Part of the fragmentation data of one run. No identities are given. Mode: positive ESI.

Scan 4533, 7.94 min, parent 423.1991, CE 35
#mass	Abund
423.1995	999
178.2872	10

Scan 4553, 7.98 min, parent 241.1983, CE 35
#mass	Abund
93.0365	999
75.0260	798
241.1986	404
116.0525	76
115.0573	73
213.1670	58
59.0311	24
77.0416	22
119.0523	20
129.0730	16
223.1878	15
55.0542	13
69.0698	13
95.0854	13

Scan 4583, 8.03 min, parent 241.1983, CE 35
#mass	Abund
93.0365	999
75.0259	754
241.1987	380
213.1671	60
115.0572	58
116.0525	54
59.0310	26
77.0416	20
223.1880	20
62.9895	18
119.0523	18
95.0854	16
55.0541	13
81.0697	11

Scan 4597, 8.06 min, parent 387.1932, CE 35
#mass	Abund
331.1311	999
175.0158	705
387.1938	287
275.0685	119
83.0492	101
231.0787	87
71.0492	47
227.0474	44
101.0598	41
147.1171	19
181.0264	10

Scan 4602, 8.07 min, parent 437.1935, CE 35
#mass	Abund
437.1940	999
303.1206	20

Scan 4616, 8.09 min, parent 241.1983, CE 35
#mass	Abund
93.0365	999
75.0260	781
241.1987	354
116.0525	67
115.0572	51
213.1671	49
77.0416	28
59.0311	19
119.0523	15
61.0103	15
62.9896	14
95.0157	12
95.0854	11
129.0730	10

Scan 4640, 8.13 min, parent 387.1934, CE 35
#mass	Abund
331.1308	999
175.0157	758
387.1937	264
275.0683	128
83.0492	112
231.0783	73
71.0491	53
101.0598	42
227.0465	41
105.0701	23
147.1169	21
181.0258	20
81.9447	14
77.9563	13

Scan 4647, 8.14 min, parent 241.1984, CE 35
#mass	Abund
93.0365	999
75.0259	631
241.1987	311
116.0525	190
115.0572	48
213.1673	35
59.0310	18
77.0416	18
111.0471	16
119.0522	14
62.9896	14
61.0103	13
223.1881	13
95.0157	12

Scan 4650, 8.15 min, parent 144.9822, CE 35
#mass	Abund
121.9663	999
62.9290	719
103.9557	275
93.0366	194
75.0261	154
144.9824	76
117.1024	43
131.9619	40
99.0917	34
88.0757	32
72.0444	27
70.0651	25
58.0651	23
127.0868	20

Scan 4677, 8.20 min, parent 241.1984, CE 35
#mass	Abund
93.0365	999
75.0260	637
241.1986	270
116.0525	187
115.0573	41
213.1670	36
77.0416	20
119.0523	16
62.9896	15
223.1879	15
111.0471	12
129.0729	11
59.0311	11

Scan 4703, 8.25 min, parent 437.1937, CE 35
#mass	Abund
437.1938	999
303.1205	37

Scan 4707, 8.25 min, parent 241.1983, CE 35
#mass	Abund
93.0365	999
75.0260	608
241.1986	274
116.0525	188
115.0572	36
213.1670	28
77.0416	19
111.0471	17
62.9896	16
59.0311	13
223.1880	13
119.0522	11

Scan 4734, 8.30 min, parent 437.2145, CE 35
#mass	Abund
437.2175	999
303.1207	84
259.0945	7

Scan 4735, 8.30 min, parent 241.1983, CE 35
#mass	Abund
93.0365	999
75.0260	782
94.0361	392
76.0255	290
94.0398	166
76.0293	141
116.0525	81
117.0521	31
214.1698	24
116.0568	24
115.0573	23
114.9561	23
59.0311	20
159.9692	18

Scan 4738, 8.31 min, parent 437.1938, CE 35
#mass	Abund
437.1934	999
303.1207	61

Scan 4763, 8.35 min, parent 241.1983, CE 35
#mass	Abund
93.0365	999
75.0260	648
241.1987	346
116.0525	207
213.1671	39
115.0573	31
77.0416	20
62.9896	16
111.0471	15
223.1881	15
59.0311	14
119.0523	10
61.0103	10

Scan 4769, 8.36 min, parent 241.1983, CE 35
#mass	Abund
93.0366	999
75.0260	813
94.0362	391
76.0256	311
94.0399	170
76.0294	118
116.0527	66
214.1701	46
117.0521	31
131.9744	24
59.0311	21
116.0568	21
115.0574	20
77.0417	19

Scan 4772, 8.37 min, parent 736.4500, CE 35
#mass	Abund
184.0753	999
415.2375	449
615.3447	430
701.4193	417
111.0450	398
201.1142	311
129.0558	291
215.1299	281
629.3600	217
185.0788	214
101.0606	197
186.0798	86
147.0668	86
183.1037	80

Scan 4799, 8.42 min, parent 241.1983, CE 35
#mass	Abund
93.0365	999
75.0260	788
241.1986	321
116.0525	240
115.0573	47
213.1671	40
77.0416	24
62.9896	21
59.0310	18
223.1880	17
61.0103	16
119.0522	16
111.0471	14
77.0053	11

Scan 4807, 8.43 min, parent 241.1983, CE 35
#mass	Abund
93.0366	999
75.0260	832
94.0361	364
76.0256	281
94.0399	181
76.0293	144
116.0526	73
214.1700	51
115.0573	35
59.0311	28
62.9896	25
117.0521	22
77.0417	18
119.0522	17

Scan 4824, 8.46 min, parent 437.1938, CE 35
#mass	Abund
437.1938	999
303.1206	58

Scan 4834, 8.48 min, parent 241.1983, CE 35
#mass	Abund
93.0365	999
75.0260	746
241.1986	391
116.0525	244
213.1669	54
115.0573	54
77.0416	20
59.0311	19
62.9896	18
111.0471	16
119.0522	15
223.1880	14
61.0103	14
129.0730	13

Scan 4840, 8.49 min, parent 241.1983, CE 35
#mass	Abund
93.0366	999
75.0260	747
94.0362	402
76.0256	296
94.0399	158
76.0294	116
116.0526	70
214.1701	54
115.0574	36
117.0522	30
59.0310	25
62.9896	22
224.1904	19
116.0607	17

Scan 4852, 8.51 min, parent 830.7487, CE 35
#mass	Abund
189.0904	999
830.7509	241
184.0737	229
642.6672	136
127.0066	68
91.1131	67
647.5030	27
771.4940	18
146.9818	17
98.9843	13
125.0000	12

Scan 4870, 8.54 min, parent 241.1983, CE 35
#mass	Abund
93.0367	999
75.0261	820
241.1986	440
116.0527	261
213.1671	67
115.0574	64
62.9897	21
119.0524	20
77.0418	18
111.0472	18
129.0731	16
223.1878	15
59.0312	13
61.0104	13

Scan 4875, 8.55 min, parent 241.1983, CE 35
#mass	Abund
93.0366	999
75.0260	630
94.0361	362
76.0256	216
116.0526	187
94.0399	152
76.0293	88
117.0522	57
214.1700	57
115.0573	35
117.0561	27
77.0417	20
224.1911	17
119.0522	16

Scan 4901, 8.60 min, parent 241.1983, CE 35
#mass	Abund
93.0366	999
75.0260	890
241.1986	482
116.0526	289
213.1671	67
115.0573	66
119.0523	21
77.0416	19
62.9896	18
129.0730	18
59.0311	18
223.1880	16
111.0471	16
61.0104	13

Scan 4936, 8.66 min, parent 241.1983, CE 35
#mass	Abund
93.0365	999
75.0260	971
241.1986	518
116.0525	287
115.0573	90
213.1670	70
119.0522	24
59.0311	24
62.9896	24
77.0416	21
129.0729	19
111.0471	17
61.0103	17
77.0052	15

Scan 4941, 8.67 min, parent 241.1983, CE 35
#mass	Abund
93.0366	999
75.0260	644
94.0362	395
76.0256	245
116.0526	205
94.0399	167
76.0294	100
117.0521	73
214.1702	70
115.0573	48
117.0562	32
116.0608	27
119.0524	24
62.9896	22

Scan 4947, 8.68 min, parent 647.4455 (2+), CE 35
#mass	Abund
133.0859	999
178.2819	648
647.4470	555
177.1125	466
568.8548	392
221.1387	382
638.9324	274
569.3565	234
639.4340	230
251.6650	200
828.5200	173
178.2911	163
560.3433	146
784.4915	141

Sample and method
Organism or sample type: Homo sapiens
Mass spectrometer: Thermo Orbitrap Fusion Lumos Tribrid
Run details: material: pre-infusion CD19 CAR-T cells; method: reversed-phase positive mode; clinical group: leukemia; sample source: CAR-T cells; outcome: Short term responders
Data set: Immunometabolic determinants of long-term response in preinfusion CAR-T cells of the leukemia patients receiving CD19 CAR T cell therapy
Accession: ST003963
